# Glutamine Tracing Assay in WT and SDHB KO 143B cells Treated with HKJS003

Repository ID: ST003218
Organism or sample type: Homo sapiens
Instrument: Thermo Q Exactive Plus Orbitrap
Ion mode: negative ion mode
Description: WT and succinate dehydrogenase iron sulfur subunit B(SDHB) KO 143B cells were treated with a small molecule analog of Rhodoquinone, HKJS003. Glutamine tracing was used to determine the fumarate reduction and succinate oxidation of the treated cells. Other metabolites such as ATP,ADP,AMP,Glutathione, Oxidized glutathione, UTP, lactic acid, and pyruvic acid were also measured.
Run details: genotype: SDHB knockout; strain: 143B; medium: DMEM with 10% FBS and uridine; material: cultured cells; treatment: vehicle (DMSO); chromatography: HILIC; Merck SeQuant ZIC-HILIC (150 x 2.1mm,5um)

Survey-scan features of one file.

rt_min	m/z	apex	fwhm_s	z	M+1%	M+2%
0.16	85.998	6.2e5	6	-	-	-
0.21	83.024	1.4e6	13	-	-	-
0.23	132.056	9.1e5	6	-	-	-
0.30	105.988	7.4e5	29	-	-	-
0.33	166.053	8.0e5	13	-	-	-
0.35	85.998	8.8e5	12	-	-	-
0.40	93.033	5.5e5	23	-	-	-
0.43	106.040	4.2e6	6	-	-	-
0.43	83.024	1.4e6	9	-	-	-
0.45	166.053	7.9e5	6	-	-	-
0.52	116.927	1.4e6	7	-	-	-
0.52	132.056	1.0e6	10	-	-	-
0.52	91.029	5.4e5	13	-	-	-
0.55	83.024	1.2e6	9	-	-	-
0.57	85.998	8.1e5	16	-	-	-
0.62	93.033	5.4e5	12	-	-	-
0.69	166.053	7.9e5	7	-	-	-
0.74	132.056	1.0e6	12	-	-	-
0.74	91.029	5.5e5	6	1	5	-
0.77	85.998	8.0e5	19	-	-	-
0.86	166.053	7.6e5	13	-	-	-
0.99	132.056	1.0e6	6	-	-	-
1.01	116.927	1.3e6	12	-	-	-
1.04	128.034	6.7e5	51	-	-	-
1.04	105.988	5.5e5	9	-	-	-
1.06	166.053	8.9e5	9	-	-	-
1.13	106.040	7.1e6	7	-	-	-
1.13	83.024	2.0e6	23	1	4	-
1.13	145.051	1.2e6	23	1	9	-
1.13	132.056	1.2e6	25	-	-	-
1.13	91.029	7.1e5	50	-	-	-
1.13	131.035	6.8e5	22	-	-	-
1.13	93.033	5.3e5	25	-	-	-
1.16	107.035	2.3e6	25	1	5	-
1.16	116.927	1.3e6	6	-	-	-
1.16	166.053	8.1e5	6	-	-	-
1.18	105.988	5.1e5	6	-	-	-
1.28	83.024	1.2e6	7	-	-	-
1.30	106.040	4.5e6	10	-	-	-
1.38	116.927	1.3e6	6	-	-	-
1.38	166.053	8.1e5	10	-	-	-
1.47	166.053	8.2e5	9	-	-	-
1.50	116.927	1.3e6	31	-	-	-
1.50	85.998	6.8e5	6	-	-	-
1.57	106.040	4.4e6	13	-	-	-
1.57	132.056	9.1e5	10	-	-	-
1.60	146.965	5.4e5	51	-	-	-
1.72	166.053	8.5e5	12	-	-	-
1.72	128.034	7.2e5	202	-	-	-
1.74	106.040	5.9e6	7	-	-	-
1.74	132.056	1.1e6	10	-	-	-
1.77	146.965	4.9e5	6	-	-	-
1.84	107.035	2.2e6	6	-	-	-
1.89	773.535	1.2e6	10	1	54	26
1.89	819.520	1.1e6	9	1	53	27
1.89	745.504	5.2e5	9	-	-	-
1.89	273.128	5.0e5	9	2	34	-
1.89	465.305	6.8e5	7	1	30	-
1.91	747.520	9.8e5	9	1	56	28
1.91	489.278	5.4e5	9	1	29	9
1.94	473.283	7.4e6	9	1	31	5
1.94	339.200	7.1e6	10	1	20	4
1.94	293.180	2.6e6	8	1	15	4
1.94	885.551	1.4e6	9	1	48	-
1.94	883.536	9.8e5	7	1	48	-
1.94	861.552	5.5e5	9	1	50	-
1.94	760.516	5.4e5	10	1	42	25
1.94	397.227	4.9e5	7	1	19	-
1.94	325.184	1.5e7	10	1	19	4
1.94	309.174	1.5e6	7	1	17	4
1.94	421.227	1.1e6	10	1	23	-
1.96	311.169	1.7e7	9	1	18	4
1.96	265.148	1.2e7	7	1	13	4
1.96	353.201	8.9e5	7	1	20	7
1.96	309.280	6.6e5	9	1	27	-
1.96	283.264	1.9e7	10	1	19	2
1.96	297.153	5.8e6	10	1	18	5
1.96	388.253	7.6e5	9	1	21	-
1.99	255.233	3.3e7	10	1	18	2
1.99	281.249	1.3e7	10	1	19	1
1.99	269.249	3.4e6	9	1	18	2
1.99	279.233	2.7e6	9	1	19	3
1.99	307.265	5.7e5	9	1	22	4
2.01	267.233	3.1e6	10	1	17	-
2.01	509.289	6.7e5	9	1	27	-
2.01	868.572	4.9e5	13	1	47	-
2.03	253.217	1.8e7	9	1	17	1
2.03	241.217	6.7e6	9	1	15	1
2.03	248.080	3.5e6	9	2	23	-
2.03	239.202	2.1e6	9	-	-	-
2.03	819.560	7.8e5	17	-	-	-
2.03	844.572	6.1e5	17	1	46	-
2.04	343.322	6.1e5	9	1	23	6
2.04	671.467	5.1e5	17	-	-	-
2.06	227.201	7.7e6	9	1	16	2
2.06	225.186	2.1e6	8	1	17	-
2.06	374.245	7.3e5	9	1	25	-
2.08	199.170	2.2e6	10	1	13	-
2.08	792.541	1.9e6	17	1	44	23
2.08	846.588	1.7e6	24	1	54	22
2.08	818.557	1.6e6	17	-	-	-
2.08	213.186	1.4e6	10	1	14	-
2.08	236.096	9.9e5	7	1	10	6
2.08	315.291	9.1e5	10	1	25	7
2.08	352.076	7.0e5	9	1	23	-
2.08	778.561	6.2e5	21	1	42	17
2.08	241.072	5.5e5	10	2	23	-
2.10	820.573	2.1e6	33	1	51	22
2.15	524.300	5.8e5	10	1	31	6
2.17	522.284	8.1e5	9	1	29	9
2.17	806.593	6.0e5	36	1	43	15
2.20	599.321	8.9e5	10	1	31	9
2.20	597.305	8.4e5	9	1	32	-
2.20	329.191	8.1e5	7	1	19	6
2.22	157.122	4.7e6	9	-	-	-
2.22	478.294	5.2e5	9	1	28	-
2.22	480.310	4.9e5	10	1	25	-
2.25	584.358	9.5e5	10	1	34	-
2.25	763.562	7.4e5	27	1	45	20
2.25	165.040	5.4e5	10	-	-	-
2.25	117.033	5.1e5	9	-	-	-
2.27	192.048	4.3e7	9	1	11	4
2.27	333.092	2.8e7	7	1	17	4
2.27	289.102	8.8e6	7	1	15	4
2.27	435.252	7.1e5	11	1	25	-
2.29	582.342	1.9e6	9	1	32	-
2.30	556.326	2.2e6	10	1	29	12
2.30	409.236	7.3e5	10	1	22	10
2.34	542.347	1.0e6	9	1	29	9
2.39	242.176	5.0e5	7	1	13	-
2.41	129.091	7.4e5	125	1	8	-
2.49	285.126	9.3e5	5	1	15	-
2.51	129.055	3.0e7	6	1	7	1
2.51	115.075	8.2e5	17	-	-	-
2.51	526.166	1.0e6	4	1	27	3
2.53	202.108	1.5e6	6	-	-	-
2.53	236.093	1.2e6	4	1	13	-
2.56	157.122	2.1e6	6	-	-	-
2.66	82.029	7.2e5	95	-	-	-
2.75	83.024	2.4e6	106	-	-	-
2.78	106.040	1.1e7	41	1	6	-
2.78	107.035	3.8e6	28	-	-	-
2.78	157.122	2.2e6	20	-	-	-
2.78	132.056	2.2e6	32	-	-	-
2.78	91.029	1.1e6	58	1	6	-
2.78	166.053	8.7e5	17	-	-	-
2.78	92.024	7.7e5	82	-	-	-
2.78	134.035	7.6e5	82	1	5	-
2.78	148.051	7.4e5	82	-	-	-
2.78	136.051	6.0e5	90	-	-	-
2.78	192.066	5.3e5	32	-	-	-
2.95	115.039	1.9e6	23	1	6	-
3.12	132.056	1.9e6	28	-	-	-
3.14	157.123	2.1e6	23	-	-	-
3.17	190.054	1.4e6	29	-	-	-
3.19	121.028	5.4e5	111	-	-	-
3.21	93.033	5.5e5	174	-	-	-
3.24	135.011	5.5e5	16	-	-	-
3.32	353.049	4.0e6	13	1	21	4
3.43	106.040	8.3e6	6	-	-	-
3.51	106.040	8.0e6	6	-	-	-
3.51	454.112	9.6e5	47	-	-	-
3.60	106.040	7.8e6	6	-	-	-
3.63	183.066	6.8e5	15	1	9	-
3.65	166.053	9.2e5	7	-	-	-
3.70	106.040	9.0e6	12	-	-	-
3.70	91.029	1.2e6	32	1	7	-
3.87	168.066	1.7e6	15	1	10	-
4.11	111.019	6.4e6	15	1	5	1
4.16	106.040	1.0e7	9	-	-	-
4.16	132.056	2.1e6	23	-	-	-
4.16	120.056	9.0e5	23	1	7	-
4.16	136.051	5.6e5	9	-	-	-
4.23	107.035	3.5e6	22	-	-	-
4.31	87.007	2.1e6	19	1	4	4
4.35	220.101	1.3e6	19	1	11	5
4.52	218.103	3.9e7	23	1	10	1
4.52	437.214	1.8e6	16	1	19	4
4.52	281.099	1.3e6	26	1	10	2
4.52	88.039	5.8e5	29	-	-	-
4.52	146.081	4.9e5	23	-	-	-
4.53	240.085	6.0e5	23	1	13	-
4.57	307.112	7.9e5	29	-	-	-
4.60	91.029	9.8e5	7	1	8	-
4.62	157.122	2.2e6	75	-	-	-
4.62	148.051	7.2e5	9	-	-	-
4.62	121.051	6.9e5	41	-	-	-
4.64	82.953	7.7e5	13	-	-	-
4.76	91.029	1.5e6	9	1	6	-
4.76	148.051	1.0e6	6	-	-	-
4.79	132.056	2.9e6	17	-	-	-
4.79	181.050	1.4e6	17	1	9	-
4.79	112.050	8.8e5	19	-	-	-
4.79	462.174	7.7e5	10	1	20	4
4.81	82.028	9.8e5	11	-	-	-
4.86	190.071	1.2e6	16	1	9	-
4.88	136.051	9.3e5	34	-	-	-
4.91	164.071	2.8e7	14	1	10	-
4.91	243.062	8.7e6	15	1	10	-
4.91	111.019	4.3e6	19	1	5	-
